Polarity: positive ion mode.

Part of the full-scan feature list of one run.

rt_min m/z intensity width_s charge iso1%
13.51 108.021 8.1e0 6 - -
13.52 466.414 7.1e0 4 - -
13.55 495.178 7.1e0 3 - -
13.55 457.245 1.1e2 14 - -
13.55 101.071 2.2e1 3 - -
13.55 128.963 1.3e1 4 - -
13.57 591.093 1.6e1 5 - -
13.57 589.418 8.1e0 4 - -
13.57 489.403 5.2e0 4 - -
13.58 110.019 3.0e1 4 - -
13.58 101.012 1.1e1 8 - -
13.58 151.981 8.1e0 3 - -
13.59 241.896 2.4e1 4 - -
13.59 488.168 1.6e1 5 - -
13.60 111.523 6.2e1 28 - -
13.61 184.993 8.1e1 21 - -
13.61 115.970 3.1e1 10 - -
13.61 113.967 2.8e1 5 - -
13.61 444.334 1.6e1 5 - -
13.61 108.964 1.1e1 4 - -
13.61 493.161 2.7e1 6 - -
13.61 464.424 1.2e1 4 - -
13.62 141.990 5.3e1 4 - -
13.63 143.968 6.8e1 12 - -
13.63 154.980 4.8e1 5 - -
13.63 140.952 2.0e1 4 - -
13.63 482.454 1.5e1 4 - -
13.64 435.247 4.4e1 4 - -
13.64 144.983 1.3e1 3 - -
13.64 591.113 1.1e1 4 - -
13.65 137.973 2.5e1 8 - -
13.66 182.970 9.1e1 6 1 13
13.66 284.916 1.6e1 4 - -
13.66 450.413 1.2e1 6 - -
13.66 188.989 1.1e1 4 - -
13.67 117.969 1.6e1 5 - -
13.68 491.175 4.9e1 6 - -
13.68 277.229 3.2e1 4 - -
13.68 449.408 6.1e0 5 - -
13.68 172.975 5.1e0 5 - -
13.68 634.402 5.1e0 5 - -
13.69 141.006 4.9e1 3 - -
13.69 225.009 1.3e1 4 - -
13.69 114.016 1.1e1 6 - -
13.71 184.993 8.6e1 22 - -
13.71 607.250 4.0e1 4 - -
13.71 126.974 1.0e1 4 - -
13.72 111.523 6.7e1 35 - -
13.72 101.963 6.1e0 4 - -
13.72 100.510 7.0e1 73 - -
13.72 113.965 3.3e1 4 - -
13.72 103.966 4.1e0 4 - -
13.73 139.994 1.1e2 36 - -
13.74 336.335 9.2e1 9 - -
13.74 223.997 6.7e1 4 - -
13.74 399.323 4.8e1 3 - -
13.74 608.266 2.4e1 7 - -
13.76 377.342 3.1e1 5 - -
13.76 742.510 2.1e1 2 - -
13.76 125.971 1.6e1 4 - -
13.76 109.523 7.1e0 4 - -
13.77 113.961 2.1e1 4 - -
13.78 376.328 4.7e1 7 - -
13.78 178.988 1.5e1 7 - -
13.79 110.020 2.9e1 8 - -
13.80 443.344 3.2e1 3 - -
13.81 517.386 2.6e1 5 - -
13.82 243.890 3.1e1 6 - -
13.82 424.381 2.7e1 4 - -
13.82 552.568 2.0e1 7 - -
13.83 196.006 1.4e1 4 - -
13.83 564.591 1.1e1 6 - -
13.83 182.968 7.2e1 4 - -
13.83 245.892 1.4e1 3 - -
13.84 541.189 6.7e1 5 - -
13.84 304.986 3.2e1 3 - -
13.84 137.971 2.2e1 8 - -
13.84 125.967 1.8e1 4 - -
13.84 100.008 1.4e1 5 - -
13.84 624.649 1.3e1 4 - -
13.85 154.973 4.0e1 2 - -
13.85 112.518 3.5e1 24 - -
13.86 473.327 3.0e1 4 - -
13.86 128.956 1.0e1 4 - -
13.87 578.579 1.5e1 4 - -
13.87 114.013 1.0e1 6 - -
13.88 973.477 1.1e1 5 - -
13.88 113.021 3.7e1 5 - -
13.88 511.257 2.2e1 7 - -
13.89 341.284 3.5e1 4 - -
13.89 113.963 1.7e1 3 - -
13.90 464.439 1.5e1 4 - -
13.90 350.330 1.5e1 4 - -
13.90 386.297 1.4e1 4 - -
13.90 1024.513 9.1e0 5 - -
13.92 467.270 2.9e1 3 - -
13.92 592.589 2.0e1 6 - -
13.93 484.274 4.1e1 3 - -
13.93 457.233 3.3e1 3 - -
13.93 691.431 2.6e1 4 - -
